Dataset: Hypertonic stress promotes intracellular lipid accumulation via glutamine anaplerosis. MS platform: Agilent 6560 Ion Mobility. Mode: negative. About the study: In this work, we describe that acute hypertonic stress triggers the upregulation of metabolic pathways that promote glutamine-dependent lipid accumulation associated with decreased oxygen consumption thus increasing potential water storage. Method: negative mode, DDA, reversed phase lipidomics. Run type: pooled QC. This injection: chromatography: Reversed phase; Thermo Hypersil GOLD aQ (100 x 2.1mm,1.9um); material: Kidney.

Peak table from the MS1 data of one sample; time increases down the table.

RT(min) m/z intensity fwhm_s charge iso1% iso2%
15.10 1540.2197 3.3e3 6 1 84 -
15.12 770.6063 8.2e3 14 1 48 -
15.12 677.6315 4.9e3 8 - - -
15.13 1609.2639 3.6e3 10 1 78 66
15.15 913.6710 1.0e4 27 - - -
15.15 1660.2944 9.6e3 5 1 85 52
15.15 928.6271 6.1e3 17 1 65 -
15.16 676.6256 8.9e3 6 - - -
15.16 719.6909 8.2e3 10 1 47 -
15.16 624.5933 5.2e3 7 1 45 -
15.17 798.6540 7.1e3 10 - - -
15.18 1579.2680 5.4e3 11 1 99 60
15.18 914.6736 3.9e3 20 - - -
15.20 874.6643 6.2e3 8 1 57 -
15.22 779.5965 3.3e3 8 - - -
15.23 848.6501 7.5e3 19 1 63 30
15.25 728.6409 8.3e3 6 1 39 -
15.25 775.7512 7.3e3 11 1 46 -
15.26 812.6178 6.1e3 9 1 53 -
15.26 875.6867 4.1e3 7 - - -
15.27 771.6360 9.6e3 12 1 53 -
15.27 786.6045 5.3e3 6 1 54 -
15.30 773.7386 4.1e3 28 1 56 -
15.31 1595.2800 8.1e3 9 1 99 -
15.32 1530.2160 3.7e3 10 1 111 -
15.32 1573.2502 3.5e3 5 1 62 -
15.34 843.5994 5.6e3 7 - - -
15.34 1514.1852 5.1e3 7 1 99 83
15.35 850.6040 6.5e3 9 1 55 -
15.35 1189.7661 5.3e3 20 - - -
15.35 1540.2027 4.8e3 6 1 105 87
15.35 1430.2246 4.7e3 6 1 84 89
15.35 1556.2329 3.7e3 9 1 115 -
15.36 682.5915 6.9e3 9 - - -
15.36 1505.2923 5.4e3 6 1 89 51
15.36 1598.2674 3.5e3 8 - - -
15.36 1494.9398 3.4e3 6 1 66 -
15.36 173.0455 3.3e3 17 - - -
15.38 709.6105 8.5e3 9 1 49 -
15.38 698.6304 3.4e3 6 - - -
15.38 734.7102 3.4e3 24 - - -
15.39 810.6365 9.0e3 12 1 53 36
15.39 656.5756 6.9e3 7 - - -
15.39 1378.1948 6.9e3 5 1 95 -
15.39 1479.2782 6.6e3 7 1 105 60
15.41 683.5942 1.0e4 7 1 59 26
15.41 718.6346 9.3e3 9 1 59 -
15.41 1545.2566 8.9e3 14 - - -
15.41 129.0192 4.5e3 12 - - -
15.42 1406.2221 1.0e4 9 1 81 43
15.42 1380.2077 9.0e3 7 1 79 45
15.42 258.9996 4.4e3 12 - - -
15.42 1517.2031 3.8e3 8 - - -
15.42 1190.7693 3.6e3 21 - - -
15.44 791.7493 1.1e4 19 1 57 -
15.44 1546.2620 6.5e3 11 1 49 -
15.44 1558.2505 3.4e3 13 1 63 -
15.45 869.6706 1.0e4 7 - - -
15.45 1572.2784 9.9e3 13 1 56 30
15.45 1396.3460 7.2e3 6 1 118 97
15.45 1395.3444 5.1e3 6 - - -
15.46 787.7534 8.6e3 11 1 67 -
15.46 1518.2151 4.6e3 6 1 95 -
15.46 849.7881 3.8e3 32 - - -
15.46 563.0255 3.7e3 10 - - -
15.48 789.7625 5.8e3 15 - - -
15.48 359.0012 3.3e3 18 - - -
15.49 273.1338 3.5e3 12 - - -
15.50 819.0499 3.3e3 22 - - -
15.52 774.5609 3.9e3 47 - - -
15.52 715.6976 3.6e3 10 - - -
15.53 549.5602 4.4e3 24 - - -
15.53 790.7662 3.9e3 13 - - -
15.53 405.0147 3.6e3 16 - - -
15.53 639.0346 3.5e3 40 - - -
15.53 379.0051 3.4e3 8 - - -
15.55 515.0228 3.5e3 5 - - -
15.55 479.0194 3.3e3 14 - - -
15.55 611.0337 3.3e3 14 - - -
15.56 882.7030 4.8e3 9 - - -
15.56 269.0025 3.9e3 12 - - -
15.56 575.0246 3.8e3 11 - - -
15.56 719.0368 3.6e3 10 - - -
15.58 894.6265 4.2e3 10 - - -
15.58 474.2852 3.4e3 41 - - -
15.59 527.0237 4.1e3 42 - - -
15.59 1612.3022 4.0e3 5 1 140 102
15.59 776.7553 3.7e3 16 - - -
15.59 533.0249 3.4e3 26 - - -
15.59 859.8083 3.3e3 14 - - -
15.60 669.6230 9.0e3 6 - - -
15.60 868.6076 8.7e3 12 1 56 -
15.60 529.0236 3.7e3 33 - - -
15.60 744.5549 3.6e3 42 - - -
15.60 289.0076 3.5e3 16 - - -
15.60 1669.3643 3.5e3 4 - - -
15.60 613.0273 3.3e3 13 - - -
15.62 819.7765 7.9e3 11 1 52 -
15.62 873.6796 4.7e3 6 - - -
15.62 609.0317 3.6e3 22 - - -
15.62 297.0018 3.4e3 7 - - -
15.63 805.7617 7.5e3 23 1 61 -
15.63 817.5835 6.0e3 19 - - -
15.63 796.6221 4.3e3 11 1 73 -
15.63 469.0199 3.7e3 29 - - -
15.63 393.0117 3.5e3 14 - - -
15.63 429.0172 3.3e3 15 - - -
15.65 976.7363 4.8e3 6 - - -
15.65 1002.7522 4.3e3 10 1 73 -
15.65 204.9910 4.0e3 31 - - -
15.65 889.8233 4.0e3 92 - - -
15.65 671.0393 3.5e3 24 - - -
15.65 507.0216 3.3e3 19 - - -
15.65 653.0375 3.3e3 27 - - -
15.67 1011.7578 4.2e3 16 - - -
15.67 903.8360 4.1e3 44 - - -
15.67 611.0263 4.0e3 8 - - -
15.67 833.0488 3.4e3 21 - - -
15.68 706.6369 8.5e3 10 1 63 -
15.68 423.0086 4.2e3 35 - - -
15.68 579.0302 4.0e3 39 - - -
15.68 162.9825 3.8e3 9 - - -
15.68 569.0257 3.8e3 30 - - -
15.68 615.0329 3.7e3 14 - - -
15.68 515.0135 3.5e3 10 - - -
15.68 663.0326 3.3e3 27 - - -
15.70 806.6238 5.4e3 28 - - -
15.70 433.0128 5.1e3 35 - - -
15.70 437.0171 4.7e3 10 - - -
15.70 383.0127 4.2e3 45 - - -
15.70 401.0090 4.1e3 29 - - -
15.70 465.0193 4.0e3 28 - - -
15.70 798.6313 3.9e3 18 - - -
15.70 519.0223 3.8e3 41 - - -
15.70 363.0071 3.7e3 20 - - -
15.70 230.9872 3.7e3 14 - - -
15.70 449.0155 3.6e3 29 - - -
15.70 379.0057 3.5e3 8 - - -
15.70 435.0132 3.4e3 17 - - -
15.70 681.0337 3.3e3 25 - - -
15.71 900.6658 7.7e3 14 1 77 -
15.71 513.0240 3.8e3 27 - - -
15.71 244.9849 3.6e3 8 - - -
15.71 673.0374 3.4e3 36 - - -
15.71 399.0112 3.3e3 31 - - -
15.72 445.0091 4.5e3 41 - - -
15.72 280.9981 4.0e3 45 - - -
15.72 661.0352 3.5e3 37 - - -
15.72 513.0166 3.4e3 8 - - -
15.72 811.0471 3.3e3 33 - - -
15.74 772.6234 9.9e3 13 - - -
15.74 830.5972 6.4e3 44 - - -
15.74 843.5984 5.3e3 26 - - -
15.74 731.7264 4.8e3 11 - - -
15.74 369.0040 4.1e3 24 - - -
15.74 365.0108 3.9e3 26 - - -
15.74 489.0202 3.9e3 32 - - -
15.74 413.0092 3.8e3 12 - - -
15.74 313.0066 3.6e3 24 - - -
15.74 473.0107 3.6e3 33 - - -
15.74 495.0187 3.5e3 49 - - -
15.75 341.0049 5.0e3 35 - - -
15.75 771.6346 4.2e3 7 - - -
15.75 319.0045 3.8e3 9 - - -
15.75 733.0411 3.7e3 30 - - -
15.75 551.0268 3.7e3 39 - - -
15.75 659.0337 3.6e3 47 - - -
15.75 405.0113 3.6e3 20 - - -
15.75 537.0199 3.5e3 33 - - -
15.75 665.0381 3.5e3 13 - - -
15.75 493.0225 3.5e3 9 - - -
15.75 787.0426 3.4e3 12 - - -
15.75 501.0215 3.3e3 34 - - -
15.77 874.6579 7.9e3 18 1 59 -
15.77 319.0015 4.2e3 35 - - -
15.77 511.0235 3.6e3 24 - - -
15.77 723.0402 3.5e3 43 - - -
15.77 697.0403 3.5e3 41 - - -
15.77 531.0190 3.4e3 25 - - -
15.78 652.6247 9.2e3 6 1 52 -
15.78 1165.7650 8.4e3 20 - - -
15.78 330.9968 4.1e3 24 - - -
15.78 487.0200 3.8e3 30 - - -
15.78 391.0094 3.6e3 21 - - -
15.78 591.0290 3.5e3 22 - - -
15.78 499.0188 3.5e3 35 - - -
15.80 165.0404 8.6e3 8 - - -
15.80 761.7362 6.5e3 10 1 50 -
15.80 1469.3620 4.7e3 4 1 128 -
15.80 773.6265 4.5e3 11 - - -
15.80 461.0146 4.1e3 15 - - -
15.80 655.0357 3.7e3 21 - - -
15.80 395.0087 3.5e3 37 - - -
15.81 914.6675 5.7e3 14 - - -
15.81 447.0146 4.0e3 24 - - -
15.81 357.0040 4.0e3 33 - - -
15.81 415.0138 4.0e3 34 - - -
15.81 623.0351 3.9e3 15 - - -
15.81 477.0182 3.6e3 13 - - -
15.81 631.0308 3.5e3 28 - - -
